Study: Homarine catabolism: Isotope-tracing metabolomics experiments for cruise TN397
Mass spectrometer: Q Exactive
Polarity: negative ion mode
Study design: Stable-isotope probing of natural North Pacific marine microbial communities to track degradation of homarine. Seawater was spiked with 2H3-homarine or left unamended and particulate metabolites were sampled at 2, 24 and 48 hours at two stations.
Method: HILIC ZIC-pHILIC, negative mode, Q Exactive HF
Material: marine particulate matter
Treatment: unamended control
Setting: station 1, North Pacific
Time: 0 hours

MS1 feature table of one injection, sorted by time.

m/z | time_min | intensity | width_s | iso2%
148.112 | 3.63 | 5.1e4 | 5 | -
222.970 | 3.63 | 4.6e4 | 20 | -
183.067 | 3.64 | 9.4e4 | 19 | -
243.100 | 3.64 | 5.7e4 | 5 | -
229.084 | 3.64 | 5.4e4 | 9 | -
112.014 | 3.64 | 4.6e4 | 5 | -
357.062 | 3.66 | 9.6e4 | 27 | -
114.935 | 3.66 | 8.5e4 | 16 | -
196.062 | 3.66 | 6.1e4 | 6 | -
116.034 | 3.66 | 5.8e4 | 13 | -
155.001 | 3.67 | 1.3e5 | 13 | -
213.074 | 3.67 | 1.2e5 | 8 | -
61.027 | 3.67 | 8.9e4 | 23 | -
61.017 | 3.69 | 4.8e5 | 5 | -
103.039 | 3.69 | 2.1e5 | 26 | -
199.073 | 3.69 | 7.7e4 | 35 | -
201.089 | 3.69 | 6.0e4 | 5 | -
170.047 | 3.69 | 5.7e4 | 14 | -
137.054 | 3.69 | 5.7e4 | 24 | -
248.767 | 3.69 | 5.6e4 | 5 | -
227.202 | 3.70 | 4.7e4 | 27 | -
111.008 | 3.72 | 6.7e4 | 34 | -
187.108 | 3.72 | 4.7e4 | 6 | -
182.047 | 3.73 | 6.3e4 | 9 | -
76.987 | 3.75 | 3.7e5 | 6 | -
132.019 | 3.75 | 4.4e4 | 12 | -
170.996 | 3.76 | 8.8e4 | 20 | -
93.019 | 3.76 | 6.5e4 | 15 | -
238.128 | 3.76 | 5.8e4 | 21 | -
226.963 | 3.76 | 5.4e4 | 18 | -
311.169 | 3.76 | 4.8e4 | 6 | -
239.113 | 3.76 | 4.6e4 | 21 | -
61.036 | 3.78 | 1.0e5 | 38 | -
87.008 | 3.79 | 2.2e5 | 40 | -
189.089 | 3.79 | 5.4e4 | 11 | -
249.045 | 3.79 | 4.3e4 | 7 | -
197.082 | 3.81 | 7.7e4 | 11 | -
113.023 | 3.81 | 5.6e4 | 8 | -
207.088 | 3.84 | 7.4e4 | 18 | -
230.105 | 3.84 | 6.4e4 | 8 | -
